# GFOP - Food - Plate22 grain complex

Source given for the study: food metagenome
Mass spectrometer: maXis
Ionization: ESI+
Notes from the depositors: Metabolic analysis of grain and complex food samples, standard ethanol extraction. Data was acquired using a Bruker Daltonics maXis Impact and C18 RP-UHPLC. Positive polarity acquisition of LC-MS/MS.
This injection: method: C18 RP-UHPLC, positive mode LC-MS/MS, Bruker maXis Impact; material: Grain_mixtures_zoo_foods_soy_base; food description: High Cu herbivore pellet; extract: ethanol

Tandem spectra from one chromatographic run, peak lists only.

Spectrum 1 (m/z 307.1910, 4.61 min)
strong (>30%): 263.0816
medium (5-30%): 292.2259 281.0930 264.0820 235.0871 207.0923 206.0823 138.1305

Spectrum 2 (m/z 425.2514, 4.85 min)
strong (>30%): 425.2508
medium (5-30%): 423.2383 422.2860 365.1935 114.0676

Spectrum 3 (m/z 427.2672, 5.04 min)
strong (>30%): 427.2679 425.2505
medium (5-30%): 118.0856
weak (<5%): 425.1771 365.1912

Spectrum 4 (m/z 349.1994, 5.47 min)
strong (>30%): 349.1995
medium (5-30%): 285.1003 251.1239 247.0856 229.0712 159.1129 157.1268 155.1048
weak (<5%): 287.1179

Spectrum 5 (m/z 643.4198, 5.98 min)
strong (>30%): 333.2041
medium (5-30%): 335.2183 334.2084 331.1888
weak (<5%): 332.1862

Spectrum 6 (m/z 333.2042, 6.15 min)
strong (>30%): 333.2048
medium (5-30%): 331.1914 125.0954
weak (<5%): 149.1336

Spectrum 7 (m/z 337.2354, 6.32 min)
strong (>30%): 337.2348
medium (5-30%): 335.2205 152.1066
weak (<5%): 180.1033 121.1035

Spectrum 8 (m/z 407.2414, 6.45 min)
strong (>30%): 407.2405
medium (5-30%): 335.2237 81.0709
weak (<5%): 247.0738

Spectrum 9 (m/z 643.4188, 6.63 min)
strong (>30%): 333.2042
medium (5-30%): 337.2760 335.2191 334.2068 331.1895 188.0925

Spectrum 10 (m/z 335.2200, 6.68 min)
strong (>30%): 335.2203
medium (5-30%): 333.2072 333.1699

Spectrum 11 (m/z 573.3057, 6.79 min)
strong (>30%): 313.2755
medium (5-30%): 333.2016 314.2792 293.2108 155.0119
weak (<5%): 227.1297 184.0771 98.9849

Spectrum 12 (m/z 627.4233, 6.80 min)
strong (>30%): 333.2042 317.2113
medium (5-30%): 625.3889 624.0356 334.2068 319.2236 318.2134 301.2121 294.2169 293.2115

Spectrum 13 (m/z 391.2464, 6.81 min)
strong (>30%): 391.2473
medium (5-30%): 367.1810
weak (<5%): 349.1667

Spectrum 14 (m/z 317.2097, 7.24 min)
strong (>30%): 317.2101
medium (5-30%): 161.1334

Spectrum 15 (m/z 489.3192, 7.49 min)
strong (>30%): 489.3185 247.1310
medium (5-30%): 487.3100 471.3135 377.2313 376.2253 317.2065 304.2012 248.1375 205.1228

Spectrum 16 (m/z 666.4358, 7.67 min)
strong (>30%): 319.2254 184.0733
medium (5-30%): 666.4385 664.4431 663.4428 353.2019 335.2216 281.1383 263.1253 195.0998

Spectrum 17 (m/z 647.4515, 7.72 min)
strong (>30%): 647.4534 645.4316
medium (5-30%): 644.4192 351.2133 349.1996 335.2195 333.2061 319.2256
weak (<5%): 346.2713 177.1164

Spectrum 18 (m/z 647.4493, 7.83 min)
strong (>30%): 647.4521 645.4388 335.2199
medium (5-30%): 644.4219 353.2276 351.2159 349.1972 336.2237 333.2117 319.2236

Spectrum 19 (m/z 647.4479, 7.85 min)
strong (>30%): 647.4503 645.4371 335.2196
medium (5-30%): 644.4155 351.2173 336.2252 333.2032 195.1004
weak (<5%): 319.2287 318.2117

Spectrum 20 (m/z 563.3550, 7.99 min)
strong (>30%): 563.3586
medium (5-30%): 561.3492 375.2482 319.2284 267.1195

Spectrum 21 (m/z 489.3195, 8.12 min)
strong (>30%): 487.3620
medium (5-30%): 489.3225 211.0943

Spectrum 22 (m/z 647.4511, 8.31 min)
strong (>30%): 647.4516 645.4374 251.1251 247.1309
medium (5-30%): 547.3610 351.2185 335.2217 333.2040 248.1354 195.0989

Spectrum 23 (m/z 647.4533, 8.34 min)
strong (>30%): 647.4504 645.4336 251.1251 247.1309
medium (5-30%): 547.3657 351.2160 335.2184 318.2194 248.1359 195.0985

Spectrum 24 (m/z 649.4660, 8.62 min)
strong (>30%): 647.4487 351.2151 281.1348 251.1246 221.1155 207.0991
medium (5-30%): 649.4612 247.1302 234.1228 195.1001

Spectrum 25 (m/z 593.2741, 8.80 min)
strong (>30%): 593.2781
medium (5-30%): 533.2604 325.2134 161.1334

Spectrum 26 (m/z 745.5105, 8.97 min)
strong (>30%): 745.5081
medium (5-30%): 684.4642 603.5375 575.4944 184.0753

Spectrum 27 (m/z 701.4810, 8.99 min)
strong (>30%): 701.4827
medium (5-30%): 699.4424
weak (<5%): 601.5163 263.2378

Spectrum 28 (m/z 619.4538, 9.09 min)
strong (>30%): 558.0171 540.0064 477.9894
medium (5-30%): 475.9949 455.9882 415.9727 413.9772 393.9722 351.9603 331.9543

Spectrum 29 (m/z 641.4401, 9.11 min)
strong (>30%): 641.4365
medium (5-30%): 546.3452 317.2107 140.0702

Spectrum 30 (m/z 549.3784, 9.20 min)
strong (>30%): 549.3783
medium (5-30%): 547.3666
weak (<5%): 339.2944 211.0934

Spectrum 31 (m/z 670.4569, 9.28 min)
strong (>30%): 670.4563
medium (5-30%): 622.0197 575.5037
weak (<5%): 667.4208 621.4182 447.2999

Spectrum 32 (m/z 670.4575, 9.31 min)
strong (>30%): 670.4572
medium (5-30%): 622.0283
weak (<5%): 575.5112 447.2989

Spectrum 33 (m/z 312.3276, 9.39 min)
strong (>30%): 312.3273
medium (5-30%): 88.0755

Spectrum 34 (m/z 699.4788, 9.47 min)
strong (>30%): 699.4762
medium (5-30%): 389.2517
weak (<5%): 577.5158 505.3440 311.2980 227.1232 186.1246 109.1047

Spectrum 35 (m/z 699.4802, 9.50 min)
strong (>30%): 699.4772
medium (5-30%): 447.2925
weak (<5%): 621.4260 599.5113 577.5230 563.3801 505.3370 448.2923 389.2487 233.1749

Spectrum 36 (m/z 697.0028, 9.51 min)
strong (>30%): 694.4634 693.4539
medium (5-30%): 695.4628 601.5252 505.3511 447.2900 389.2525 186.1250 175.1345 157.1125

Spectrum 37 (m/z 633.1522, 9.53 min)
strong (>30%): 633.1530
medium (5-30%): 357.0674 356.0705 355.0761 301.0619 300.0639 299.0641 225.0614 223.0638 221.1127

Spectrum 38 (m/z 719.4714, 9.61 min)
strong (>30%): 719.4748 576.5082 575.5042
medium (5-30%): 717.4482 577.5089 437.2149 313.2675 306.2820 263.2383 109.1037

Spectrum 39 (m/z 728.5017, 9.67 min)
strong (>30%): 728.4992
weak (<5%): 679.4667 621.4081 599.4362 505.3392 447.2922 389.2526 186.1255 157.1049 117.0916

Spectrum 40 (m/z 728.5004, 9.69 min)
strong (>30%): 728.5004
weak (<5%): 621.4294 604.5411 603.5377 563.3817 505.3382 447.2990 389.2525 313.2016 184.0748

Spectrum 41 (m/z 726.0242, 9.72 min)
strong (>30%): 723.5130 621.4200 603.5402 563.3841 505.3416 447.2924 389.2504 331.2146 157.1261 148.9983

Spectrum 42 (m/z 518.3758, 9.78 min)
strong (>30%): 417.2567 361.1935
medium (5-30%): 474.3242 473.3204 418.2615 362.1996 305.1312 249.0685

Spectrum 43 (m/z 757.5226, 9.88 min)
strong (>30%): 757.5196 184.0739
weak (<5%): 185.0769

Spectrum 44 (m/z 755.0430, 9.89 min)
strong (>30%): 184.0738
weak (<5%): 185.0782

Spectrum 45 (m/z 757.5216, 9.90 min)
strong (>30%): 757.5206 184.0740
weak (<5%): 185.0764

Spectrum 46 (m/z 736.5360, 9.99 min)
strong (>30%): 736.5343
medium (5-30%): 306.2810 184.0741
weak (<5%): 734.5726 733.5565 493.3935 117.0888 108.0830

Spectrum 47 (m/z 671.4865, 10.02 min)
strong (>30%): 671.4868
medium (5-30%): 669.4693 668.4640 577.5246 391.2516 361.0256 360.0298 359.0280 335.2197 239.0921

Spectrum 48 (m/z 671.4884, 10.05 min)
strong (>30%): 671.4880
medium (5-30%): 669.4624 575.5089
weak (<5%): 582.3834 581.3791 573.4829 391.2490 361.0313 335.2171 313.2737

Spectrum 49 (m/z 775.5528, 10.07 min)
strong (>30%): 621.4211 563.3792 505.3362 447.2941 389.2546 184.0739 175.1342 117.0913
medium (5-30%): 737.5047 679.4606

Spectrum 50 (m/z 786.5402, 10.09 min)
strong (>30%): 786.5410 184.0736
medium (5-30%): 783.5753 185.0770

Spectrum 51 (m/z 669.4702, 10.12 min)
strong (>30%): 669.4694
medium (5-30%): 667.4214 624.4274 623.4224 622.0204 575.4988 389.2294 333.2088
weak (<5%): 583.3848 95.0867

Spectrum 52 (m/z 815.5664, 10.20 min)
strong (>30%): 815.5601 813.6273
medium (5-30%): 813.5316 629.5515 621.4222 531.3589 447.2972
weak (<5%): 673.6146 563.3716 532.3643

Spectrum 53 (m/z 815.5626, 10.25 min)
strong (>30%): 815.5630
weak (<5%): 813.6281 679.4609 621.4203 563.3815 505.3362 447.2936 389.2494 157.1047 117.0907

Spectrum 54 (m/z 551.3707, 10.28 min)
strong (>30%): 551.3723
medium (5-30%): 505.3468 447.2932 221.0806

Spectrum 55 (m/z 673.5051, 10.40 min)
strong (>30%): 673.5029
medium (5-30%): 671.4945 670.4763 577.5225 575.5035
weak (<5%): 391.2465 337.2760 335.2229

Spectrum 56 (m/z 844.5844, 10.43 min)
strong (>30%): 844.5825
weak (<5%): 737.5035 679.4619 621.4150 563.3790 505.3380 447.2966 389.2525 186.1249 117.0901

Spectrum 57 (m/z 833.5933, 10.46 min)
strong (>30%): 679.4609 621.4172 575.5067 563.3798 505.3347 447.2943 389.2505 186.1234 175.1336 117.0911

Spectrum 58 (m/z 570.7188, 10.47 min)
strong (>30%): 570.7188
weak (<5%): 564.3742 563.3857 447.2868 438.2840 389.2422 380.2339 317.2012 277.2164

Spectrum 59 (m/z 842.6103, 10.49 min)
strong (>30%): 795.5434 737.5048 679.4615 621.4186 563.3770 505.3347 447.2932 389.2511 186.1223 117.0907

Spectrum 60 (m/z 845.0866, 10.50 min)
strong (>30%): 845.0862
weak (<5%): 843.5760 737.5037 679.4683 621.4180 563.3803 505.3350 447.2938 389.2498 117.0927
